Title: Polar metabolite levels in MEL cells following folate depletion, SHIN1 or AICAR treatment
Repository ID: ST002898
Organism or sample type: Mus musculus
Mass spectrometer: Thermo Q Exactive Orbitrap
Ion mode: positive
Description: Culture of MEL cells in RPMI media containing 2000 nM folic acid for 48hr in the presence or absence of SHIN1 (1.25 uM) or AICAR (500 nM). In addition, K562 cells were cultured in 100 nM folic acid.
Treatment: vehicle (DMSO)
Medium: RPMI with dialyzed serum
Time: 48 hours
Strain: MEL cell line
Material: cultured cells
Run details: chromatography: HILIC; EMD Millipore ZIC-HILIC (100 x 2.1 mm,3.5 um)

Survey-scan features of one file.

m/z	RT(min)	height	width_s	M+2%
183.124	5.26	5.0e5	29	-
114.066	5.26	5.0e5	12	-
109.076	5.26	4.7e5	22	-
142.050	5.26	4.4e5	24	-
167.129	5.26	4.0e5	9	-
116.082	5.26	3.9e5	7	-
144.113	5.26	3.0e5	10	-
114.103	5.26	3.0e5	6	-
99.055	5.29	1.7e6	6	-
268.103	5.29	1.0e6	33	-
135.079	5.29	8.4e5	4	-
111.079	5.29	7.8e5	4	-
176.106	5.29	7.7e5	6	-
107.061	5.29	7.3e5	6	-
95.060	5.29	5.3e5	9	-
153.077	5.29	4.8e5	10	-
202.071	5.31	1.6e6	24	-
104.107	5.31	1.4e6	6	-
74.097	5.31	4.3e5	9	-
113.035	5.31	3.4e5	13	-
301.121	5.33	6.4e5	16	-
251.070	5.33	4.5e5	6	-
150.040	5.33	3.8e5	13	-
173.084	5.36	1.3e6	16	-
173.105	5.36	3.2e5	12	-
250.092	5.38	2.5e6	12	-
130.063	5.38	7.5e5	7	-
164.082	5.38	5.1e5	10	-
205.109	5.38	4.7e5	10	-
199.089	5.38	4.7e5	13	-
209.104	5.38	4.7e5	13	-
173.031	5.38	4.4e5	17	-
221.114	5.38	3.8e5	22	-
263.125	5.38	3.0e5	3	-
174.090	5.41	2.2e6	14	-
129.060	5.41	7.9e5	7	-
284.105	5.41	5.6e5	10	-
333.141	5.41	4.7e5	7	-
91.717	5.41	3.4e5	17	-
111.050	5.41	3.3e5	12	-
103.087	5.43	1.8e6	6	-
321.082	5.43	1.3e6	27	-
329.115	5.43	4.7e5	12	-
112.040	5.43	3.5e5	60	-
246.061	5.43	2.9e5	13	-
137.071	5.45	2.2e6	16	-
112.053	5.45	1.9e6	13	-
82.053	5.45	1.1e6	16	-
101.035	5.45	7.5e5	17	-
257.094	5.45	6.9e5	13	-
232.082	5.45	6.5e5	49	-
285.089	5.45	6.3e5	11	-
108.068	5.45	5.7e5	17	-
228.162	5.45	2.9e5	10	-
173.085	5.48	2.0e6	10	-
104.107	5.48	1.9e6	6	-
319.046	5.48	1.8e6	4	37
152.082	5.48	1.2e6	17	-
130.063	5.48	1.2e6	7	-
233.040	5.48	7.6e5	19	-
171.149	5.48	7.5e5	82	-
131.070	5.48	6.5e5	13	-
199.181	5.48	5.8e5	4	-
186.088	5.48	5.6e5	83	-
151.048	5.48	4.3e5	9	-
207.044	5.48	3.3e5	16	-
115.123	5.48	3.3e5	16	-
363.073	5.48	2.9e5	4	-
111.086	5.50	5.2e5	13	-
129.070	5.53	6.7e5	13	-
232.129	5.53	3.8e5	17	-
118.061	5.53	3.2e5	20	-
128.118	5.55	2.2e6	4	-
149.082	5.55	1.4e6	7	-
97.076	5.55	7.7e5	7	-
169.061	5.55	7.7e5	39	-
101.071	5.57	2.2e6	4	-
99.055	5.57	1.1e6	6	-
173.086	5.57	4.5e5	6	-
144.113	5.57	4.5e5	12	-
330.080	5.60	1.6e6	21	-
138.116	5.60	1.6e6	20	-
223.083	5.60	9.7e5	53	-
155.045	5.60	9.0e5	22	-
137.035	5.60	6.8e5	14	-
111.060	5.60	6.3e5	6	-
747.610	5.60	5.4e5	48	-
346.054	5.60	3.1e5	9	-
230.114	5.62	2.8e6	17	-
166.061	5.62	1.5e6	14	-
289.103	5.62	5.2e5	22	-
154.061	5.62	3.1e5	22	-
137.082	5.65	1.7e6	17	-
170.093	5.65	9.6e5	13	-
155.093	5.65	9.3e5	22	-
166.109	5.65	7.7e5	6	-
126.066	5.65	7.5e5	19	-
181.109	5.65	7.3e5	7	-
193.109	5.65	6.8e5	7	-
150.103	5.65	6.0e5	6	-
123.067	5.65	5.9e5	7	-
194.104	5.65	5.7e5	6	-
220.119	5.65	5.7e5	7	-
232.093	5.65	5.5e5	10	-
148.087	5.65	5.1e5	7	-
168.113	5.65	5.0e5	6	-
183.088	5.65	4.9e5	6	-
197.104	5.65	4.8e5	10	-
141.077	5.65	4.5e5	9	-
208.120	5.65	4.3e5	14	-
212.103	5.65	4.1e5	12	-
206.104	5.65	4.1e5	19	-
145.097	5.65	4.0e5	13	-
182.093	5.65	4.0e5	10	-
177.114	5.65	3.9e5	6	-
142.061	5.65	3.8e5	17	-
192.125	5.65	3.7e5	9	-
168.077	5.65	3.7e5	36	-
198.088	5.65	3.7e5	39	-
195.088	5.65	3.7e5	17	-
196.120	5.65	3.6e5	9	-
191.093	5.65	3.5e5	9	-
209.104	5.65	3.5e5	10	-
232.120	5.65	3.4e5	12	-
164.093	5.65	3.4e5	7	-
147.077	5.65	3.4e5	48	-
153.077	5.65	3.3e5	9	-
200.103	5.65	3.2e5	20	-
164.082	5.65	3.2e5	6	-
218.104	5.65	3.0e5	14	-
111.092	5.67	2.3e6	6	-
110.072	5.67	1.2e6	7	-
178.109	5.67	8.6e5	17	-
109.076	5.67	4.0e5	4	-
87.092	5.69	2.2e6	6	-
281.135	5.69	1.1e6	34	-
130.098	5.69	7.0e5	7	-
231.117	5.69	3.5e5	14	-
286.140	5.69	3.2e5	28	-
280.103	5.70	9.2e5	56	-
408.114	5.70	6.0e5	30	-
279.159	5.70	4.9e5	100	-
171.124	5.72	1.7e6	14	-
259.104	5.72	1.4e6	14	-
228.196	5.72	9.6e5	142	-
190.071	5.72	7.3e5	27	-
146.045	5.72	7.2e5	14	-
214.069	5.72	6.3e5	14	-
128.107	5.72	6.1e5	112	-
114.055	5.72	6.0e5	53	-
86.060	5.72	4.6e5	50	-
211.072	5.72	4.4e5	35	-
291.119	5.72	4.2e5	20	-
235.093	5.72	4.2e5	30	-
189.051	5.72	3.7e5	27	-
249.072	5.72	3.2e5	56	-
139.087	5.72	3.2e5	26	-
172.061	5.72	3.0e5	52	-
288.119	5.74	4.0e5	26	-
338.342	5.75	1.5e6	56	-
149.082	5.77	2.7e6	10	-
233.113	5.79	2.4e6	29	-
204.123	5.79	2.2e6	20	-
272.075	5.79	3.6e5	34	-
256.093	5.79	3.4e5	29	-
87.092	5.81	2.5e6	7	-
73.076	5.81	1.6e6	6	-
99.055	5.81	1.4e6	9	-
172.072	5.81	1.2e6	17	-
275.124	5.81	9.4e5	49	-
117.066	5.81	8.1e5	7	-
103.050	5.81	7.7e5	17	-
127.087	5.81	7.0e5	17	-
183.124	5.81	4.2e5	16	-
103.087	5.84	2.3e6	6	-
153.114	5.84	1.4e6	9	-
115.087	5.84	7.6e5	7	-
144.077	5.84	5.2e5	17	-
114.066	5.84	5.0e5	16	-
214.072	5.84	3.4e5	12	-
217.119	5.89	9.5e5	20	-
158.045	5.89	6.0e5	27	-
186.076	5.91	2.2e6	20	-
168.090	5.91	4.6e5	23	-
203.067	5.91	4.6e5	19	-
229.043	5.91	4.2e5	23	-
334.161	5.92	3.6e5	13	-
195.038	5.93	2.5e6	14	-
116.071	5.93	2.4e6	26	-
311.168	5.93	1.7e6	21	-
145.050	5.93	1.6e6	27	-
334.125	5.93	1.3e6	10	-
367.086	5.93	7.0e5	9	3
201.095	5.93	5.6e5	17	-
211.012	5.93	5.0e5	13	-
207.061	5.93	4.7e5	45	-
127.062	5.93	3.0e5	23	-
274.140	5.93	2.9e5	42	-
190.082	5.96	1.2e6	13	-
216.114	5.96	8.3e5	22	-
